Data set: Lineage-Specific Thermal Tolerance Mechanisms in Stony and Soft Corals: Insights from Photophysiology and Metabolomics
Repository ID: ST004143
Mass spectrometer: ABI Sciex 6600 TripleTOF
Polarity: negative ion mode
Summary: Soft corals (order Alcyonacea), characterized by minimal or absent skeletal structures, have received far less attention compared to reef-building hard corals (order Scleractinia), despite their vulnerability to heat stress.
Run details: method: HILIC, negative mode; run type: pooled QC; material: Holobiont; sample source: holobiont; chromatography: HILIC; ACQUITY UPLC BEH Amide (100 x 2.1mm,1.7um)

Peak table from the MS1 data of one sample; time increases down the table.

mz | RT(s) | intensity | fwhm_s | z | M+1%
529.166 | 59 | 3.2e4 | 6 | 1 | 33
477.048 | 59 | 3.2e4 | 7 | - | -
291.195 | 59 | 3.1e4 | 4 | - | -
685.199 | 59 | 3.0e4 | 4 | 1 | 28
479.046 | 59 | 2.7e4 | 10 | 1 | 21
876.533 | 59 | 2.3e4 | 13 | 1 | 43
597.069 | 59 | 1.5e4 | 5 | 1 | 21
864.527 | 59 | 7.2e3 | 4 | - | -
331.077 | 59 | 6.7e3 | 6 | - | -
840.489 | 59 | 6.1e3 | 5 | - | -
395.241 | 59 | 6.0e3 | 4 | - | -
474.208 | 59 | 5.2e3 | 5 | - | -
838.477 | 59 | 4.9e3 | 6 | - | -
410.218 | 59 | 4.5e3 | 4 | - | -
571.241 | 59 | 4.1e3 | 8 | - | -
256.997 | 59 | 3.7e3 | 9 | - | -
911.483 | 59 | 2.5e3 | 7 | - | -
391.223 | 59 | 2.4e4 | 8 | 1 | 19
363.018 | 59 | 2.0e4 | 4 | 1 | 15
366.018 | 59 | 2.0e4 | 15 | 1 | 18
1011.462 | 59 | 1.6e4 | 13 | 1 | 47
380.111 | 59 | 5.5e3 | 19 | - | -
824.511 | 59 | 4.8e3 | 8 | 1 | 48
431.129 | 59 | 4.7e3 | 5 | - | -
873.522 | 59 | 4.5e3 | 3 | - | -
573.245 | 59 | 4.3e3 | 7 | - | -
269.128 | 59 | 3.2e3 | 8 | - | -
330.927 | 59 | 2.9e3 | 6 | - | -
218.045 | 59 | 2.9e3 | 4 | - | -
593.213 | 60 | 4.3e4 | 11 | 1 | 28
890.563 | 60 | 1.4e4 | 8 | 1 | 44
379.113 | 60 | 1.2e4 | 10 | - | -
824.574 | 60 | 9.0e3 | 13 | - | -
487.091 | 60 | 6.0e3 | 3 | - | -
571.308 | 60 | 2.4e4 | 6 | 1 | 29
569.292 | 60 | 1.3e4 | 6 | - | -
465.131 | 60 | 1.2e4 | 5 | - | -
155.071 | 60 | 1.1e4 | 5 | - | -
481.199 | 60 | 1.0e4 | 4 | - | -
463.130 | 60 | 9.8e3 | 6 | - | -
479.199 | 60 | 9.5e3 | 4 | - | -
257.225 | 60 | 6.4e3 | 4 | - | -
415.141 | 60 | 6.2e3 | 4 | - | -
267.138 | 60 | 5.8e3 | 17 | - | -
1041.488 | 60 | 3.7e3 | 3 | - | -
143.107 | 60 | 2.9e3 | 7 | - | -
758.508 | 61 | 1.9e4 | 24 | - | -
299.200 | 61 | 1.8e4 | 5 | - | -
511.289 | 61 | 1.8e4 | 6 | 1 | 30
399.272 | 61 | 1.1e4 | 3 | - | -
383.279 | 61 | 7.8e3 | 8 | - | -
273.057 | 61 | 4.2e3 | 10 | - | -
888.549 | 61 | 4.2e3 | 5 | - | -
852.604 | 61 | 4.0e3 | 9 | - | -
826.592 | 62 | 2.3e4 | 12 | 1 | 58
393.226 | 62 | 1.5e4 | 5 | - | -
515.145 | 62 | 1.5e4 | 7 | 1 | 24
236.093 | 62 | 7.2e3 | 11 | - | -
862.535 | 62 | 7.1e3 | 8 | - | -
621.388 | 62 | 5.1e3 | 10 | - | -
464.139 | 62 | 4.6e3 | 6 | - | -
992.567 | 62 | 3.1e3 | 7 | - | -
814.554 | 62 | 2.8e3 | 4 | - | -
865.511 | 62 | 3.0e4 | 10 | 1 | 56
884.599 | 62 | 2.8e4 | 17 | 1 | 51
912.629 | 62 | 1.8e4 | 13 | 1 | 45
854.625 | 62 | 1.1e4 | 12 | 1 | 56
882.584 | 62 | 1.0e4 | 8 | 1 | 62
911.575 | 62 | 7.8e3 | 5 | - | -
506.273 | 62 | 7.7e3 | 10 | - | -
129.055 | 62 | 7.7e3 | 12 | - | -
858.598 | 62 | 7.7e3 | 11 | - | -
810.643 | 62 | 5.5e3 | 5 | - | -
816.571 | 62 | 5.2e3 | 12 | - | -
825.579 | 62 | 4.6e3 | 13 | - | -
175.008 | 62 | 4.5e3 | 24 | - | -
345.083 | 62 | 4.4e3 | 10 | - | -
273.222 | 62 | 4.0e3 | 8 | - | -
235.133 | 62 | 4.0e3 | 4 | - | -
226.307 | 62 | 3.8e3 | 9 | - | -
778.570 | 62 | 3.7e3 | 11 | - | -
419.120 | 62 | 3.6e3 | 5 | - | -
567.137 | 62 | 3.4e3 | 10 | - | -
725.526 | 62 | 3.4e3 | 10 | - | -
479.120 | 62 | 3.3e3 | 5 | - | -
408.241 | 62 | 3.0e3 | 7 | - | -
318.070 | 62 | 2.9e3 | 6 | - | -
839.494 | 63 | 1.3e4 | 13 | - | -
324.038 | 63 | 1.3e4 | 13 | - | -
832.572 | 63 | 1.1e4 | 13 | 1 | 44
910.615 | 63 | 8.6e3 | 7 | - | -
572.270 | 63 | 8.6e3 | 6 | - | -
860.599 | 63 | 8.5e3 | 9 | 1 | 47
830.582 | 63 | 7.7e3 | 5 | 1 | 57
928.669 | 63 | 7.7e3 | 5 | - | -
914.649 | 63 | 7.0e3 | 6 | - | -
759.516 | 63 | 6.2e3 | 11 | - | -
407.126 | 63 | 6.0e3 | 13 | - | -
182.998 | 63 | 5.6e3 | 12 | - | -
837.480 | 63 | 5.5e3 | 12 | - | -
305.109 | 63 | 5.5e3 | 4 | - | -
125.060 | 63 | 5.1e3 | 12 | - | -
790.545 | 63 | 5.0e3 | 15 | - | -
857.605 | 63 | 4.7e3 | 5 | - | -
293.134 | 63 | 4.5e3 | 11 | - | -
870.548 | 63 | 4.2e3 | 6 | - | -
846.610 | 63 | 4.0e3 | 4 | - | -
485.226 | 63 | 3.9e3 | 9 | - | -
357.205 | 63 | 3.8e3 | 16 | - | -
959.566 | 63 | 3.7e3 | 11 | - | -
939.608 | 63 | 3.6e3 | 14 | - | -
667.204 | 63 | 3.4e3 | 5 | - | -
969.522 | 63 | 3.3e3 | 3 | - | -
887.615 | 63 | 2.9e3 | 6 | - | -
97.029 | 64 | 2.0e4 | 45 | - | -
900.636 | 64 | 7.2e3 | 8 | 1 | 44
566.214 | 64 | 6.4e3 | 25 | - | -
593.353 | 64 | 5.8e3 | 12 | - | -
782.611 | 64 | 5.8e3 | 8 | - | -
293.175 | 64 | 5.6e3 | 15 | - | -
818.580 | 64 | 4.5e3 | 10 | - | -
159.029 | 64 | 3.9e3 | 11 | - | -
888.627 | 64 | 3.9e3 | 4 | - | -
362.103 | 64 | 3.6e3 | 7 | - | -
220.146 | 64 | 3.4e3 | 32 | - | -
126.056 | 64 | 3.4e3 | 13 | - | -
269.210 | 64 | 3.3e3 | 5 | - | -
154.051 | 64 | 3.0e3 | 5 | - | -
282.063 | 64 | 2.8e3 | 8 | - | -
553.266 | 64 | 2.6e3 | 17 | - | -
239.051 | 64 | 2.3e4 | 15 | - | -
169.014 | 64 | 2.2e4 | 12 | - | -
277.114 | 64 | 1.8e4 | 8 | - | -
991.554 | 64 | 5.0e3 | 13 | - | -
874.574 | 64 | 4.8e3 | 9 | - | -
192.034 | 64 | 4.3e3 | 14 | - | -
859.607 | 64 | 3.1e3 | 4 | - | -
721.500 | 64 | 2.7e3 | 14 | - | -
125.024 | 65 | 1.7e4 | 11 | - | -
157.123 | 65 | 8.7e3 | 96 | - | -
248.187 | 65 | 4.5e3 | 48 | - | -
475.228 | 65 | 4.2e3 | 7 | - | -
753.391 | 65 | 4.0e3 | 5 | - | -
83.013 | 65 | 2.4e3 | 9 | - | -
245.032 | 66 | 2.2e4 | 13 | - | -
841.503 | 66 | 5.1e3 | 12 | - | -
596.440 | 66 | 5.0e3 | 12 | - | -
175.023 | 66 | 4.8e3 | 28 | - | -
876.596 | 66 | 3.9e3 | 6 | - | -
281.247 | 66 | 3.2e3 | 6 | - | -
754.568 | 66 | 3.2e3 | 12 | - | -
150.022 | 66 | 3.1e3 | 5 | - | -
655.331 | 66 | 2.9e3 | 5 | - | -
222.077 | 66 | 2.8e3 | 13 | - | -
206.022 | 66 | 2.5e4 | 41 | - | -
565.212 | 66 | 2.0e4 | 28 | - | -
177.033 | 66 | 1.3e4 | 14 | - | -
271.226 | 66 | 1.0e4 | 8 | - | -
190.087 | 66 | 5.3e3 | 9 | - | -
195.077 | 66 | 4.5e3 | 8 | - | -
192.030 | 66 | 4.3e3 | 70 | - | -
122.024 | 66 | 3.5e3 | 8 | - | -
323.111 | 66 | 3.0e3 | 14 | - | -
194.046 | 66 | 3.0e3 | 10 | - | -
562.313 | 67 | 3.6e4 | 13 | 1 | 29
566.323 | 67 | 1.5e4 | 3 | - | -
395.144 | 67 | 1.4e4 | 9 | 1 | 27
278.102 | 67 | 1.2e4 | 9 | - | -
553.177 | 67 | 8.4e3 | 8 | - | -
287.083 | 67 | 6.8e3 | 7 | - | -
217.095 | 67 | 5.5e3 | 11 | - | -
169.085 | 67 | 4.1e3 | 9 | - | -
324.064 | 67 | 4.0e3 | 5 | - | -
804.550 | 67 | 3.2e3 | 8 | - | -
492.156 | 67 | 3.0e3 | 20 | - | -
374.105 | 67 | 2.3e3 | 3 | - | -
304.100 | 68 | 1.5e4 | 21 | - | -
840.498 | 68 | 7.2e3 | 14 | - | -
453.246 | 68 | 5.0e3 | 9 | - | -
184.134 | 68 | 4.5e3 | 16 | - | -
243.047 | 68 | 4.4e3 | 7 | - | -
359.113 | 68 | 4.2e3 | 6 | - | -
223.029 | 68 | 3.6e3 | 62 | - | -
530.146 | 68 | 3.6e3 | 6 | - | -
250.113 | 68 | 2.8e3 | 3 | - | -
556.175 | 68 | 2.8e3 | 4 | - | -
350.094 | 68 | 2.7e3 | 3 | - | -
337.235 | 68 | 3.9e4 | 18 | 1 | 19
713.251 | 68 | 9.9e3 | 15 | 1 | 34
305.106 | 68 | 9.1e3 | 22 | - | -
171.077 | 68 | 8.9e3 | 9 | - | -
137.060 | 68 | 7.0e3 | 13 | - | -
232.063 | 68 | 5.2e3 | 13 | - | -
845.596 | 68 | 5.0e3 | 9 | - | -
204.067 | 68 | 4.7e3 | 24 | - | -
221.060 | 68 | 3.8e3 | 17 | - | -
726.544 | 68 | 3.5e3 | 5 | - | -
268.011 | 68 | 3.4e3 | 5 | - | -
149.036 | 68 | 3.2e3 | 7 | - | -
320.096 | 68 | 2.6e3 | 7 | - | -
221.117 | 68 | 2.4e3 | 5 | - | -
814.482 | 69 | 1.5e4 | 11 | 1 | 76
273.086 | 69 | 1.2e4 | 23 | - | -
278.078 | 69 | 1.1e4 | 13 | - | -
144.038 | 69 | 6.0e3 | 51 | - | -
325.051 | 69 | 5.6e3 | 8 | - | -
725.205 | 69 | 3.8e3 | 11 | - | -
203.034 | 69 | 3.7e3 | 13 | - | -
237.085 | 69 | 3.4e3 | 15 | - | -
313.182 | 69 | 3.4e3 | 6 | - | -
220.064 | 69 | 2.9e3 | 9 | - | -
456.157 | 69 | 2.5e3 | 5 | - | -
263.062 | 69 | 2.5e3 | 11 | - | -
405.275 | 70 | 4.2e4 | 12 | 1 | 23
367.211 | 70 | 3.1e4 | 9 | 1 | 21
188.001 | 70 | 2.1e4 | 19 | - | -
292.121 | 70 | 1.7e4 | 14 | 1 | 21
844.580 | 70 | 8.4e3 | 8 | - | -
228.123 | 70 | 6.0e3 | 18 | - | -
218.043 | 70 | 4.7e3 | 3 | - | -
117.928 | 70 | 4.3e3 | 45 | - | -
291.078 | 70 | 4.2e3 | 13 | - | -
790.484 | 70 | 4.1e3 | 10 | - | -
358.121 | 70 | 1.5e4 | 21 | - | -
99.925 | 70 | 9.0e3 | 60 | - | -
215.103 | 70 | 7.0e3 | 13 | - | -
207.044 | 70 | 6.2e3 | 21 | - | -
594.343 | 70 | 6.0e3 | 14 | - | -
725.359 | 70 | 4.8e3 | 8 | - | -
349.235 | 70 | 4.1e3 | 10 | - | -
637.260 | 70 | 4.0e3 | 8 | - | -
72.993 | 70 | 3.4e3 | 23 | - | -
381.100 | 70 | 3.0e3 | 3 | - | -
89.024 | 71 | 3.9e4 | 29 | - | -
813.480 | 71 | 3.1e4 | 13 | - | -
403.259 | 71 | 8.0e3 | 10 | - | -
612.237 | 71 | 5.7e3 | 8 | - | -
755.289 | 71 | 4.2e3 | 7 | - | -
770.500 | 71 | 3.7e3 | 8 | - | -
336.092 | 71 | 3.5e3 | 7 | - | -
169.088 | 71 | 3.2e3 | 3 | - | -
172.024 | 71 | 3.0e3 | 17 | - | -
229.059 | 71 | 2.9e3 | 6 | - | -
254.069 | 71 | 2.7e3 | 5 | - | -
335.087 | 71 | 2.6e3 | 6 | - | -
242.063 | 72 | 3.1e4 | 29 | - | -
817.511 | 72 | 3.1e4 | 13 | 1 | 47
510.170 | 72 | 2.2e4 | 32 | 1 | 31
124.040 | 72 | 1.5e4 | 17 | - | -
185.043 | 72 | 1.4e4 | 29 | - | -
494.175 | 72 | 1.0e4 | 13 | 1 | 29
237.033 | 72 | 1.0e4 | 16 | - | -
275.069 | 72 | 7.9e3 | 17 | - | -
100.004 | 72 | 7.7e3 | 33 | - | -
148.040 | 72 | 7.5e3 | 20 | - | -
787.462 | 72 | 5.3e3 | 12 | - | -
125.928 | 72 | 3.6e3 | 41 | - | -
209.058 | 72 | 3.6e3 | 34 | - | -
293.210 | 72 | 3.4e3 | 4 | - | -
116.654 | 72 | 2.8e3 | 14 | - | -
771.514 | 72 | 2.8e4 | 10 | - | -
300.039 | 72 | 7.1e3 | 15 | - | -
347.220 | 72 | 3.8e3 | 5 | - | -
327.996 | 72 | 3.7e3 | 9 | - | -
309.097 | 72 | 3.7e3 | 15 | - | -
673.239 | 72 | 3.6e3 | 6 | - | -
373.071 | 72 | 3.3e3 | 9 | - | -
373.200 | 72 | 3.2e3 | 16 | - | -
700.253 | 72 | 3.1e3 | 3 | - | -
150.056 | 72 | 2.8e3 | 13 | - | -
282.062 | 72 | 2.6e3 | 7 | - | -
208.061 | 73 | 1.4e4 | 15 | - | -
789.480 | 73 | 1.0e4 | 11 | - | -
141.055 | 73 | 7.1e3 | 7 | - | -
281.113 | 73 | 5.6e3 | 15 | - | -
785.448 | 73 | 4.6e3 | 12 | - | -
380.058 | 73 | 3.5e3 | 13 | - | -
227.201 | 73 | 3.2e3 | 17 | - | -
164.071 | 73 | 2.6e3 | 3 | - | -
350.093 | 73 | 2.5e3 | 4 | - | -
429.113 | 74 | 2.4e4 | 15 | - | -
254.103 | 74 | 1.0e4 | 7 | - | -
198.065 | 74 | 4.7e3 | 17 | - | -
621.433 | 74 | 4.3e3 | 8 | - | -
369.085 | 74 | 3.2e3 | 4 | - | -
876.598 | 74 | 2.5e3 | 3 | - | -
202.035 | 74 | 2.4e3 | 5 | - | -
743.494 | 74 | 2.9e4 | 11 | 1 | 49
199.133 | 74 | 2.8e4 | 6 | 1 | 12
246.076 | 74 | 2.1e4 | 20 | - | -
567.311 | 74 | 7.4e3 | 9 | - | -
217.143 | 74 | 5.7e3 | 5 | - | -
265.089 | 74 | 5.7e3 | 7 | - | -
333.083 | 74 | 3.8e3 | 17 | - | -
779.496 | 74 | 3.7e3 | 8 | - | -
769.493 | 75 | 1.0e4 | 15 | - | -
170.996 | 75 | 4.5e3 | 13 | - | -
476.173 | 75 | 3.0e3 | 5 | - | -
573.172 | 75 | 2.8e3 | 13 | - | -
96.960 | 75 | 2.3e3 | 5 | - | -
291.195 | 76 | 1.7e4 | 5 | - | -
413.178 | 76 | 1.2e4 | 9 | - | -
171.049 | 76 | 1.1e4 | 37 | - | -
554.162 | 76 | 8.9e3 | 16 | - | -
186.041 | 76 | 8.0e3 | 27 | - | -
273.185 | 76 | 6.6e3 | 5 | - | -
430.116 | 76 | 5.0e3 | 18 | - | -
376.098 | 76 | 3.8e3 | 5 | - | -
790.533 | 76 | 3.5e3 | 4 | - | -
606.152 | 76 | 3.1e3 | 3 | - | -
602.237 | 76 | 2.3e3 | 5 | - | -
548.296 | 76 | 2.7e4 | 12 | 1 | 31
366.096 | 76 | 7.7e3 | 37 | - | -
446.122 | 76 | 6.0e3 | 5 | - | -
745.500 | 76 | 5.8e3 | 16 | 1 | 57
761.031 | 76 | 3.0e3 | 4 | - | -
465.152 | 76 | 2.2e3 | 5 | - | -
761.448 | 77 | 2.3e4 | 13 | 1 | 47
394.122 | 77 | 1.4e4 | 22 | 1 | 21
277.091 | 77 | 1.3e4 | 20 | - | -
231.069 | 77 | 1.2e4 | 23 | - | -
453.148 | 77 | 1.0e4 | 16 | - | -
138.055 | 77 | 9.1e3 | 21 | - | -
344.060 | 77 | 8.1e3 | 27 | - | -
905.488 | 77 | 5.2e3 | 9 | - | -
253.053 | 77 | 5.0e3 | 15 | - | -
245.025 | 77 | 4.9e3 | 8 | - | -
438.126 | 77 | 3.9e3 | 8 | - | -
178.050 | 77 | 3.8e3 | 19 | - | -
763.039 | 77 | 3.4e3 | 9 | - | -
274.090 | 77 | 3.4e3 | 19 | - | -
380.250 | 77 | 3.1e3 | 7 | - | -
876.605 | 77 | 2.4e3 | 5 | - | -
365.195 | 78 | 3.6e4 | 7 | 1 | 27
347.185 | 78 | 1.4e4 | 23 | - | -
208.019 | 78 | 9.1e3 | 40 | - | -
247.078 | 78 | 4.3e3 | 17 | - | -
352.081 | 78 | 3.6e3 | 11 | - | -
219.004 | 78 | 2.9e3 | 15 | - | -
220.062 | 78 | 2.8e3 | 6 | - | -
147.029 | 78 | 2.8e3 | 9 | - | -
435.284 | 78 | 2.5e3 | 6 | - | -
264.087 | 78 | 3.9e4 | 17 | - | -
214.071 | 78 | 2.5e4 | 19 | 1 | 12
163.018 | 78 | 2.3e4 | 25 | - | -
581.175 | 78 | 1.3e4 | 8 | - | -
218.032 | 78 | 8.0e3 | 13 | - | -
168.030 | 78 | 2.9e3 | 18 | - | -
267.061 | 79 | 2.4e4 | 37 | - | -
136.007 | 79 | 1.4e4 | 25 | - | -
218.013 | 79 | 3.5e3 | 6 | - | -
245.055 | 79 | 3.2e3 | 21 | - | -
969.522 | 79 | 2.9e3 | 7 | - | -
737.448 | 80 | 4.1e4 | 13 | 1 | 42
223.071 | 80 | 2.8e4 | 26 | 1 | 9
269.077 | 80 | 2.1e4 | 35 | - | -
258.061 | 80 | 1.6e4 | 45 | 1 | 20
287.086 | 80 | 1.6e4 | 36 | - | -
285.072 | 80 | 1.0e4 | 24 | - | -
228.050 | 80 | 8.7e3 | 9 | - | -
265.096 | 80 | 8.4e3 | 7 | 1 | 26
278.052 | 80 | 7.9e3 | 7 | - | -
235.047 | 80 | 7.4e3 | 25 | - | -
294.136 | 80 | 5.8e3 | 12 | - | -
141.019 | 80 | 5.8e3 | 20 | - | -
140.035 | 80 | 5.6e3 | 39 | - | -
281.071 | 80 | 5.2e3 | 19 | - | -
480.159 | 80 | 4.2e3 | 29 | - | -
395.129 | 80 | 3.1e3 | 7 | - | -
203.074 | 80 | 3.1e3 | 9 | - | -
79.957 | 80 | 2.9e3 | 23 | - | -
580.323 | 80 | 2.4e4 | 14 | 1 | 34
747.514 | 80 | 9.6e3 | 11 | - | -
98.025 | 80 | 7.7e3 | 34 | - | -
438.131 | 80 | 5.1e3 | 5 | - | -
359.113 | 80 | 4.3e3 | 19 | - | -
287.162 | 80 | 3.9e3 | 21 | - | -
578.308 | 80 | 3.4e3 | 8 | - | -
139.039 | 80 | 3.4e3 | 17 | - | -
454.149 | 80 | 3.3e3 | 14 | - | -
421.095 | 80 | 3.0e3 | 11 | - | -
243.069 | 80 | 2.7e3 | 7 | - | -
83.013 | 80 | 2.2e3 | 6 | - | -
403.132 | 81 | 1.6e4 | 18 | - | -
572.171 | 81 | 1.0e4 | 19 | - | -
407.128 | 81 | 4.7e3 | 4 | - | -
530.146 | 81 | 3.8e3 | 13 | - | -
269.987 | 81 | 2.7e3 | 5 | - | -
828.598 | 82 | 3.8e3 | 11 | - | -
159.029 | 82 | 2.7e3 | 7 | - | -
331.190 | 82 | 2.0e4 | 9 | 1 | 21
261.055 | 82 | 1.1e4 | 34 | - | -
305.111 | 82 | 6.8e3 | 8 | - | -
407.254 | 82 | 4.8e3 | 10 | - | -
391.137 | 82 | 4.6e3 | 9 | - | -
439.132 | 82 | 4.6e3 | 29 | - | -
137.035 | 82 | 3.7e3 | 23 | - | -
824.578 | 82 | 3.6e3 | 8 | - | -
151.041 | 82 | 3.5e3 | 10 | - | -
211.060 | 82 | 3.3e3 | 33 | - | -
